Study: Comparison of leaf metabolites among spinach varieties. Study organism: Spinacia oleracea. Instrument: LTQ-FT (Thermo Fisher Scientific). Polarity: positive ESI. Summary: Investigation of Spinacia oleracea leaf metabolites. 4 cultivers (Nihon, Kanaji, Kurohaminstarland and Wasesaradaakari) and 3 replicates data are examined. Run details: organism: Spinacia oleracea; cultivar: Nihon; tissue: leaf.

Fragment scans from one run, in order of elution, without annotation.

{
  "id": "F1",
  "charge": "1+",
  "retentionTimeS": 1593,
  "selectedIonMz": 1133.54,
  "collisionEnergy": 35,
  "mz_values": [1119.13,788.90,732.24,548.10],
  "intensity_values": [335,999,296,327]
}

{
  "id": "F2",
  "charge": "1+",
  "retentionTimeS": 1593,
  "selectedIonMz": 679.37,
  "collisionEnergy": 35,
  "mz_values": [661.16,647.12,643.06,628.99,615.16,603.42,598.87,591.22,558.01,545.32,541.29,522.08,508.11,503.11,502.41,495.70,492.22,490.29,485.14,476.67,464.28,457.19,423.26,377.30,252.80],
  "intensity_values": [379,999,91,165,145,53,64,59,36,39,41,276,68,84,59,55,63,132,37,49,118,148,55,50,39]
}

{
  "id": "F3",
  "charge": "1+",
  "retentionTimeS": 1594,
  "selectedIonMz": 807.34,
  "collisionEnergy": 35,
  "mz_values": [775.22,684.13,652.26,645.11,613.18],
  "intensity_values": [999,62,50,143,330]
}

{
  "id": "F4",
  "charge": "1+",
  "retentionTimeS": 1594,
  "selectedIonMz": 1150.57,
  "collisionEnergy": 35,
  "mz_values": [1118.14,1112.47,1097.62,1067.10],
  "intensity_values": [119,999,176,97]
}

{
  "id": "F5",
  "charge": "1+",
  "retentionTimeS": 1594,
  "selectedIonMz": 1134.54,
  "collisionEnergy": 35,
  "mz_values": [1115.81,1090.71,1032.67,763.91,738.47,733.31,636.45,504.44,451.40],
  "intensity_values": [999,530,39,420,319,180,87,63,87]
}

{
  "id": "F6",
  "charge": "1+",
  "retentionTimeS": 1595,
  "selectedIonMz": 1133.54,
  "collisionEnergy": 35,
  "mz_values": [1119.58,1110.89,1042.65,502.96],
  "intensity_values": [999,575,115,238]
}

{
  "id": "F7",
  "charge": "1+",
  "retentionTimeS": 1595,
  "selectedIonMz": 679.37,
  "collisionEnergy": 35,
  "mz_values": [661.17,657.16,656.12,647.21,643.28,633.13,629.28,619.31,615.04,611.27,553.22,532.97,522.13,514.26,502.84,490.20,464.18,457.02,439.14,305.26,297.07],
  "intensity_values": [106,49,70,999,57,67,63,36,32,84,33,30,250,46,101,104,43,108,44,32,44]
}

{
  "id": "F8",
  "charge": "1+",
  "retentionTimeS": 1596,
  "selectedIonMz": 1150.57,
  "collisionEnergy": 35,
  "mz_values": [1126.55,1111.12,817.50],
  "intensity_values": [719,999,319]
}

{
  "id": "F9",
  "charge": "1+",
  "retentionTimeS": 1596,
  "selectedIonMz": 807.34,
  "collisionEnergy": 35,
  "mz_values": [775.20,684.18,652.23,645.12,613.15],
  "intensity_values": [999,48,50,148,361]
}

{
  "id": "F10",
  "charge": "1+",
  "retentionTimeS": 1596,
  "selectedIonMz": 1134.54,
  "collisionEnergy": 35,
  "mz_values": [1114.16,1079.71,1071.44,972.45,877.89,841.72,800.45],
  "intensity_values": [320,313,214,224,912,378,999]
}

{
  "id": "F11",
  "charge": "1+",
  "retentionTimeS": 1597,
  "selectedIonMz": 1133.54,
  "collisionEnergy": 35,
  "mz_values": [1115.49,1077.67,1069.40,971.16,929.31,919.51,763.31,683.67,636.74,533.37],
  "intensity_values": [86,999,72,83,84,606,278,397,35,131]
}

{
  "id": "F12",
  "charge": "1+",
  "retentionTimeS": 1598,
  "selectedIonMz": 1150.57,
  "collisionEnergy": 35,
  "mz_values": [1131.63,1118.40,893.76,777.40,711.57,497.93],
  "intensity_values": [999,288,188,288,500,110]
}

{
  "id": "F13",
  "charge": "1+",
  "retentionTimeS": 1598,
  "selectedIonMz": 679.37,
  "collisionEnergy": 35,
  "mz_values": [667.49,660.97,656.82,654.51,647.77,647.17,642.90,641.68,629.13,619.27,610.99,608.53,603.25,596.78,538.40,526.08,522.16,514.25,503.60,490.25,466.63,464.26,446.95,414.30,401.26,380.50,373.12,315.04],
  "intensity_values": [40,154,59,107,40,999,173,81,433,57,44,34,41,57,53,70,319,51,63,69,50,398,92,68,112,49,45,37]
}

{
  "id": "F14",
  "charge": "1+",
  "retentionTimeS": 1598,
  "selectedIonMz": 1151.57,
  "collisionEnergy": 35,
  "mz_values": [997.97,988.18,890.13,690.45],
  "intensity_values": [422,860,999,205]
}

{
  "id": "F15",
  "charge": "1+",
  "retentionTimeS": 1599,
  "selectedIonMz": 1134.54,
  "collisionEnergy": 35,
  "mz_values": [1010.76,985.44,977.36,972.20,915.34,881.47,858.13,856.24,761.96,686.49,453.94],
  "intensity_values": [177,186,60,218,60,999,191,109,63,137,299]
}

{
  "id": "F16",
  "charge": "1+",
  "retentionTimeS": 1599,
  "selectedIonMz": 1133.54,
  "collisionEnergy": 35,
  "mz_values": [1118.03,1115.78,1099.00,1097.69,1093.48,1077.80,1021.79,989.16,957.49,881.24,851.51,744.31,637.37,616.37,399.40],
  "intensity_values": [186,263,604,999,346,727,572,232,114,227,149,110,317,233,284]
}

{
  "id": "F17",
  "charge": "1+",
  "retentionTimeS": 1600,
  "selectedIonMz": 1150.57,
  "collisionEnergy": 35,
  "mz_values": [1125.98,1076.42,1068.00,1028.42,1027.71,1002.91,969.73,931.58,923.37,860.16,764.20,688.87,648.27,602.52,410.08],
  "intensity_values": [41,999,111,222,165,290,48,337,770,283,235,198,607,52,41]
}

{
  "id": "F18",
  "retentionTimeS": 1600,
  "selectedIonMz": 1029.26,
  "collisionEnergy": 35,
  "mz_values": [1010.39,1007.98,1006.39,1005.16,1004.19,1002.39,1001.07,995.83,990.18,988.21,987.38,968.09,965.42],
  "intensity_values": [207,377,189,568,363,333,577,999,358,317,253,189,189]
}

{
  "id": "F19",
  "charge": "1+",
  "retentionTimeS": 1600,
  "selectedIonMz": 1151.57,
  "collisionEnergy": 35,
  "mz_values": [1133.40,1126.90,989.06,899.06,889.29,767.51],
  "intensity_values": [314,999,173,118,490,673]
}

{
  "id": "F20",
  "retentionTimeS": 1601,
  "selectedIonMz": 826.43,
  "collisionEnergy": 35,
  "mz_values": [810.78,808.90,808.22,804.19,793.91,790.28,785.41,777.05,768.43,766.71,752.97,752.16,744.74,742.59,727.89,700.26,695.94,687.39,682.24,664.35,662.04,642.10,630.47,571.26,509.12,502.21,496.15,366.31],
  "intensity_values": [289,187,388,315,571,839,236,396,520,270,344,999,755,103,105,340,430,102,293,572,105,109,138,151,165,127,116,163]
}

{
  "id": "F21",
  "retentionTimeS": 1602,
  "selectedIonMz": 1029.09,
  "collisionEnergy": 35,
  "mz_values": [1015.66,1013.81,1010.07,1007.98,1002.27,1001.55,998.39,991.43,987.38,986.59,965.84,953.71],
  "intensity_values": [690,377,613,999,524,508,357,310,303,273,535,258]
}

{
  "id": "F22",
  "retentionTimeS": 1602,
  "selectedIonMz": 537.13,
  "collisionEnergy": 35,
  "mz_values": [361.06],
  "intensity_values": [999]
}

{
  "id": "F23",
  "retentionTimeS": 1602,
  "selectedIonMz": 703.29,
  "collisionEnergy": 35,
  "mz_values": [685.52,681.15,679.72,637.16,625.09,615.27,614.29,601.89,595.06,571.30,564.16,549.12,541.95,541.16,527.35,526.20,523.33,505.19,498.32,475.36,474.38,465.43,452.10,451.47,440.63,388.23,386.21,298.00],
  "intensity_values": [136,184,117,999,65,129,99,46,111,290,522,650,71,70,257,102,61,113,142,53,56,70,338,52,50,58,58,131]
}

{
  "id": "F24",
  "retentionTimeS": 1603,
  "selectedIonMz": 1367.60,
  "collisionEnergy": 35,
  "mz_values": [1171.35],
  "intensity_values": [999]
}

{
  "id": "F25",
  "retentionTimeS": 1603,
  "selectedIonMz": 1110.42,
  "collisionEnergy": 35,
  "mz_values": [1088.58,1087.86,1085.14,1084.27,1079.96,1077.40,1075.52,1071.43,1059.85,1056.07,1054.03,1053.01,1052.38,1051.40,1045.41,1023.03,1019.82,1013.67,959.84,950.29,915.00,911.03,907.91,901.11,892.16,792.35,755.46,726.73],
  "intensity_values": [879,328,643,747,353,263,300,306,670,285,277,279,372,353,268,999,308,386,260,267,362,429,461,329,745,330,266,308]
}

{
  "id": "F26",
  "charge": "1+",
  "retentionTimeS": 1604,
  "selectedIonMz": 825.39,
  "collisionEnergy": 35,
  "mz_values": [813.44,809.15,807.46,805.61,804.77,793.04,789.46,751.47,749.05,742.44,737.55,734.41,730.94,718.17,716.60,680.07,663.11,650.50,647.86,631.39,613.40,560.07,555.19,554.56,492.10,419.46,397.58,367.92],
  "intensity_values": [340,345,352,825,276,136,136,354,105,85,380,999,202,90,167,228,375,120,351,183,206,169,293,601,83,101,132,142]
}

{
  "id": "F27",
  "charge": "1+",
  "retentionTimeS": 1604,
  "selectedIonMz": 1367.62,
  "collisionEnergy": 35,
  "mz_values": [1339.12,1263.43,1257.25,1170.70,1059.08,583.28],
  "intensity_values": [236,86,999,129,260,369]
}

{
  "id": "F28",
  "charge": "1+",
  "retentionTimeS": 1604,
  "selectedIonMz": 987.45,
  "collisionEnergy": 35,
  "mz_values": [959.38,946.61,930.32,899.36,844.96,790.40,694.32,649.34,634.77,532.32,462.61,409.90,349.53],
  "intensity_values": [338,532,243,874,303,169,369,258,167,617,999,336,303]
}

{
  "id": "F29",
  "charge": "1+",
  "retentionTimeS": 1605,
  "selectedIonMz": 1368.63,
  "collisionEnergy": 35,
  "mz_values": [1281.42,1065.68,664.66],
  "intensity_values": [177,999,197]
}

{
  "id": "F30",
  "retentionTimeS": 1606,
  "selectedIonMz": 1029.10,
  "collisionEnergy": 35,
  "mz_values": [1012.69,1010.06,1007.67,1005.23,1003.43,1002.39,1001.04,999.55,996.04,995.30,987.35,965.36],
  "intensity_values": [337,671,685,773,264,263,999,233,334,431,282,420]
}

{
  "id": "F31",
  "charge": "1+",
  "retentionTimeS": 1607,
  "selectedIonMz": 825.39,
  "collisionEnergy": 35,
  "mz_values": [811.14,808.42,807.48,804.29,803.36,791.99,790.53,789.54,779.34,762.86,758.85,752.26,745.38,734.81,725.22,708.42,693.40,669.35,663.08,657.89,657.19,631.03,629.27,564.95,453.55,452.89,440.73,297.51],
  "intensity_values": [189,441,381,605,157,314,292,519,337,415,146,161,345,639,284,245,133,207,144,393,999,453,225,193,155,595,711,152]
}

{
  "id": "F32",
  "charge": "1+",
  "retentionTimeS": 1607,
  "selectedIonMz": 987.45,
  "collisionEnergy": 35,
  "mz_values": [959.10,935.69,927.96,920.79,678.29,612.00,577.00,532.56],
  "intensity_values": [171,96,999,478,69,53,43,261]
}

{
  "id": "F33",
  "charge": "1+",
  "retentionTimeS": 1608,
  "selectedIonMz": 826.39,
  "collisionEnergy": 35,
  "mz_values": [809.11,808.14,804.48,794.52,786.46,785.66,757.31,752.99,752.25,747.68,736.08,735.43,732.78,731.70,695.97,681.79,680.10,647.36,646.20,609.31,585.54,582.86,497.04,454.45,436.62,435.30,412.27,406.08],
  "intensity_values": [513,190,88,737,143,179,99,237,999,155,138,275,441,222,317,125,123,127,185,96,141,111,93,195,91,104,111,134]
}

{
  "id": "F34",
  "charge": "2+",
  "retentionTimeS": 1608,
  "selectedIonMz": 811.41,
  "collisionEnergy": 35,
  "mz_values": [1223.50,1222.52,1166.66,1165.60,1164.58,1066.41,1065.37,995.37,802.11,793.56,789.24,788.31,737.46,736.74,728.16,723.48,722.83,681.00,680.20,666.51,665.71,308.30],
  "intensity_values": [37,92,60,149,131,64,45,43,32,103,68,174,282,999,72,39,115,165,534,164,34,32]
}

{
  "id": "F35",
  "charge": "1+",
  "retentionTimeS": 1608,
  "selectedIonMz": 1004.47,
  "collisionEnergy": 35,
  "mz_values": [989.75,985.88,861.56,858.10,807.27,771.43,768.27,582.86,576.02,471.52,442.37],
  "intensity_values": [861,211,999,94,305,793,94,808,422,515,102]
}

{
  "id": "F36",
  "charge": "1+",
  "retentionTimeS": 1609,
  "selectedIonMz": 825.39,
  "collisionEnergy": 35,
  "mz_values": [811.46,809.77,806.70,804.77,802.86,792.18,773.71,761.21,752.04,744.06,742.36,731.33,711.48,701.50,697.29,690.72,685.21,678.44,649.14,645.27,627.15,611.08,601.28,561.38,489.12,470.35,441.61,301.36],
  "intensity_values": [283,158,586,999,235,224,221,339,191,218,248,523,238,364,233,211,247,384,170,297,295,196,185,229,348,170,291,188]
}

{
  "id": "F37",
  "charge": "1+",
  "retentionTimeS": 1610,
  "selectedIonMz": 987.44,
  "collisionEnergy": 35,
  "mz_values": [966.10,961.58,959.70,956.86,943.78,888.08,879.11,874.54,846.13,696.30,692.29,679.41,666.98,563.19,537.48,465.20],
  "intensity_values": [69,233,102,114,73,444,126,304,146,146,129,999,167,41,243,206]
}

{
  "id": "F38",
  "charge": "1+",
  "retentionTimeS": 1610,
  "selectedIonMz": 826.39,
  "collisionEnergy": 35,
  "mz_values": [811.33,809.38,805.53,798.27,795.22,791.56,786.17,785.27,776.04,752.95,750.83,744.48,741.82,738.88,731.95,729.53,696.02,673.01,664.17,635.50,601.92,578.63,480.34,473.58,455.32,442.06,423.97,406.17],
  "intensity_values": [400,842,999,378,117,115,185,196,523,656,445,300,124,462,351,282,598,108,242,127,322,137,145,213,171,148,173,129]
}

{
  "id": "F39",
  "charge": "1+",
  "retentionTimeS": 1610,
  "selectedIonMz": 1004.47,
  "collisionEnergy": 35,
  "mz_values": [970.94,961.50,960.39,928.20,761.52,712.99,581.48,525.39,482.92,384.85],
  "intensity_values": [420,538,595,999,337,167,381,182,144,288]
}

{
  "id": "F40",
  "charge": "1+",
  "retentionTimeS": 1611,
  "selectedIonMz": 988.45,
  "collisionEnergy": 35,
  "mz_values": [939.15,851.80,808.09,778.30,774.09,650.39],
  "intensity_values": [999,645,388,213,546,227]
}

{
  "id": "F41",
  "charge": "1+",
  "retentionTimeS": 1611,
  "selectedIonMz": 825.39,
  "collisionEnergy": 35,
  "mz_values": [807.10,804.10,799.00,796.50,792.97,783.02,781.47,779.13,755.21,751.40,750.79,744.00,737.06,725.52,720.96,710.73,705.26,687.54,685.33,662.54,643.55,632.73,627.24,609.37,453.31,416.10,396.24,347.22],
  "intensity_values": [999,324,419,114,818,405,149,135,154,198,83,135,244,114,277,217,239,180,137,105,211,76,259,181,104,116,83,120]
}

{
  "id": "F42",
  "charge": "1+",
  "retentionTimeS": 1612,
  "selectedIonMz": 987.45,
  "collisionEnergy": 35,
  "mz_values": [955.46,934.10,819.41,811.51,791.54,785.92,755.18,659.96,596.48],
  "intensity_values": [425,999,250,611,343,622,984,410,189]
}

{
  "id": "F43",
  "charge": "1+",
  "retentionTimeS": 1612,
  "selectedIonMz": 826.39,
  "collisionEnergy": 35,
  "mz_values": [812.67,811.02,809.67,808.92,803.96,794.16,786.07,785.45,752.77,752.10,750.24,744.81,744.17,738.45,715.31,711.90,695.83,687.54,682.44,673.81,646.19,640.36,548.10,487.96,472.26,471.47,453.98,268.35],
  "intensity_values": [765,450,115,970,136,801,139,160,387,357,138,349,756,999,298,161,239,115,170,656,248,184,130,119,124,119,179,110]
}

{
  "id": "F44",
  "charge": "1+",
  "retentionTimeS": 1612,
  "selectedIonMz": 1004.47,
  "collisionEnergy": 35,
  "mz_values": [842.47,740.96,730.26,712.63,695.40,533.88,435.55,434.08,377.23,322.28],
  "intensity_values": [999,577,420,362,787,351,91,345,614,227]
}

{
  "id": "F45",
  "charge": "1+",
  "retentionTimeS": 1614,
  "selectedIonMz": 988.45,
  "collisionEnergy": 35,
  "mz_values": [974.12,972.38,912.30,908.40,825.37,642.35,400.23,359.78],
  "intensity_values": [999,59,211,150,107,94,48,110]
}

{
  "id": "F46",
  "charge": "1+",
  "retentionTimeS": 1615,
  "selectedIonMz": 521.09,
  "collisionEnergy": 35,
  "mz_values": [345.04],
  "intensity_values": [999]
}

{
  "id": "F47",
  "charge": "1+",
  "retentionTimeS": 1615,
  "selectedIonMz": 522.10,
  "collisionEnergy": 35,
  "mz_values": [346.07,345.05],
  "intensity_values": [642,999]
}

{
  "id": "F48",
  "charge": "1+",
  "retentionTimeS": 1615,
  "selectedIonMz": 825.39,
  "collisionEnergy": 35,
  "mz_values": [809.45,807.85,793.28,792.35,789.63,782.29,781.40,767.27,751.30,739.59,734.91,694.47,664.00,663.35,654.33,649.62,647.26,645.28,627.27,488.24,479.68,471.34,448.09,391.29,305.42],
  "intensity_values": [47,999,47,154,316,37,148,136,533,221,40,257,82,193,155,40,131,605,370,58,321,74,110,69,41]
}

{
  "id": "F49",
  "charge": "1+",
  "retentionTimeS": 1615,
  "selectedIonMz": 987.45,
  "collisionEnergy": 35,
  "mz_values": [970.69,960.17,951.73,859.55,855.35,825.49,695.81,649.19,580.43],
  "intensity_values": [253,504,400,165,468,999,886,293,312]
}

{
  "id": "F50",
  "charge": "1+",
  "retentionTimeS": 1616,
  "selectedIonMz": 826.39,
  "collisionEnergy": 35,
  "mz_values": [816.11,812.84,809.82,808.88,808.07,803.87,798.40,752.92,752.26,746.39,745.21,728.26,723.34,702.62,696.10,684.31,681.70,680.45,676.89,646.57,620.25,584.15,567.74,496.98,472.55,462.46,442.65,271.17],
  "intensity_values": [605,487,227,461,547,645,176,599,400,120,289,134,151,170,999,256,233,110,167,272,185,385,236,245,143,577,108,94]
}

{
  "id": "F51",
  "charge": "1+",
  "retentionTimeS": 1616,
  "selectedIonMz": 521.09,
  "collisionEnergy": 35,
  "mz_values": [345.08],
  "intensity_values": [999]
}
